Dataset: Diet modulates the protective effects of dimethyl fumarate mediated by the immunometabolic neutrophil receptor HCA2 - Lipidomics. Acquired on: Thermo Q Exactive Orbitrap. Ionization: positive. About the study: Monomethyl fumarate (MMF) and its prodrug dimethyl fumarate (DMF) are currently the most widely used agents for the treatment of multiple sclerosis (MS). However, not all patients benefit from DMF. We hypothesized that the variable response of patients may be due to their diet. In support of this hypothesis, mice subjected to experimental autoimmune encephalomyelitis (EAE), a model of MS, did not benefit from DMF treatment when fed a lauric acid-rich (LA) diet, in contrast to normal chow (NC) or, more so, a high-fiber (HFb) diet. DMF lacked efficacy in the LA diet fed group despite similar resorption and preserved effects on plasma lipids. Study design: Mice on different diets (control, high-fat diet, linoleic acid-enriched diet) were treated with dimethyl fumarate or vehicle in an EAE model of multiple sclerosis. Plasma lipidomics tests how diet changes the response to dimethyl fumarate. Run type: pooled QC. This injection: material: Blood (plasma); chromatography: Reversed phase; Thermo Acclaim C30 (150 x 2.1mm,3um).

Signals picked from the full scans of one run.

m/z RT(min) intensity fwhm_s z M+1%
980.277 16.45 2.2e6 11 1 96
808.619 16.45 2.1e6 14 1 56
465.393 16.45 1.3e6 16 1 39
576.534 16.45 1.2e6 11 1 35
577.516 16.45 1.2e6 16 1 42
493.424 16.45 1.0e6 14 1 36
824.646 16.45 9.1e5 29 1 52
913.689 16.45 5.1e5 19 - -
974.750 16.45 4.0e5 14 - -
900.680 16.45 3.7e5 31 1 70
734.603 16.45 3.7e5 11 - -
996.732 16.45 2.4e5 11 - -
1309.159 16.50 1.2e7 11 1 91
648.629 16.50 1.1e7 13 1 48
682.597 16.50 1.0e7 16 1 47
612.607 16.50 2.5e6 10 1 45
841.717 16.50 1.7e6 15 1 58
836.650 16.50 9.7e5 13 - -
1022.757 16.50 6.9e5 10 1 57
711.629 16.50 3.6e5 21 - -
858.634 16.50 2.3e5 13 1 62
687.553 16.54 1.2e7 18 1 45
760.621 16.54 4.0e6 13 1 44
1335.175 16.54 3.5e6 18 1 86
1318.233 16.54 2.9e6 10 1 94
495.441 16.54 2.4e6 10 1 32
521.456 16.54 2.0e6 13 1 34
856.676 16.54 1.6e6 21 1 62
619.602 16.54 1.2e6 13 1 49
703.527 16.54 1.1e6 15 1 51
782.603 16.54 9.5e5 13 1 57
686.584 16.54 8.7e5 10 - -
804.586 16.54 7.1e5 13 1 46
810.682 16.54 5.6e5 10 1 54
383.315 16.54 4.1e5 10 - -
707.678 16.54 3.6e5 10 - -
1225.138 16.54 3.4e5 10 - -
863.699 16.54 3.1e5 18 - -
872.573 16.54 3.0e5 13 - -
264.268 16.54 2.8e5 26 - -
749.548 16.58 3.9e6 10 1 53
744.592 16.58 1.7e6 10 1 55
727.566 16.58 1.6e6 10 1 52
803.700 16.58 1.1e6 13 1 62
1352.117 16.58 5.3e5 16 1 100
825.688 16.62 2.4e5 10 - -
713.569 16.66 1.3e7 13 1 48
708.613 16.66 1.0e7 13 1 47
852.683 16.66 5.9e6 21 1 51
654.639 16.66 3.4e6 13 1 42
676.621 16.66 2.8e6 10 1 43
854.697 16.66 2.8e6 24 1 55
519.440 16.66 2.0e6 10 1 33
870.693 16.66 1.9e6 18 1 55
937.745 16.66 1.5e6 22 1 62
729.543 16.66 1.3e6 10 1 50
491.409 16.66 1.2e6 13 1 34
1283.145 16.66 8.2e5 10 - -
784.620 16.66 5.6e5 13 - -
636.628 16.66 5.4e5 18 - -
1518.417 16.66 5.2e5 10 - -
1000.769 16.66 5.2e5 20 1 63
918.690 16.66 4.9e5 10 - -
736.645 16.66 3.9e5 11 - -
644.595 16.71 1.4e7 11 1 44
604.602 16.71 1.0e7 11 1 45
622.613 16.71 4.3e6 11 1 53
1459.287 16.71 4.0e6 8 1 88
810.638 16.71 2.2e6 11 1 54
818.663 16.71 1.8e6 16 1 53
1266.200 16.71 1.3e6 11 - -
586.591 16.71 1.3e6 11 1 43
1491.315 16.71 1.1e6 8 - -
874.666 16.71 1.1e6 18 1 60
911.728 16.71 1.0e6 20 - -
1528.262 16.71 9.1e5 11 1 100
780.550 16.71 4.3e5 20 1 40
1245.605 16.71 4.0e5 20 1 67
669.618 16.71 3.8e5 11 - -
660.568 16.71 3.7e5 11 - -
832.619 16.71 3.6e5 11 - -
772.658 16.71 3.6e5 32 - -
1126.622 16.71 2.9e5 18 1 85
1382.504 16.71 2.7e5 13 - -
892.672 16.71 2.5e5 13 - -
1099.603 16.71 2.4e5 26 1 59
905.669 16.75 1.3e7 16 1 52
1652.373 16.75 5.7e6 11 1 104
973.656 16.75 3.7e6 18 1 54
877.727 16.75 3.6e6 18 1 50
1041.644 16.75 2.4e6 18 1 47
1630.390 16.75 2.0e6 11 1 117
912.767 16.75 1.8e6 18 1 82
838.183 16.75 1.7e6 11 - -
922.658 16.75 1.5e6 18 1 46
1109.632 16.75 1.4e6 20 1 67
1245.028 16.75 1.3e6 11 2 143
1732.412 16.75 1.3e6 10 1 99
853.653 16.75 1.3e6 13 1 52
919.686 16.75 1.0e6 16 1 40
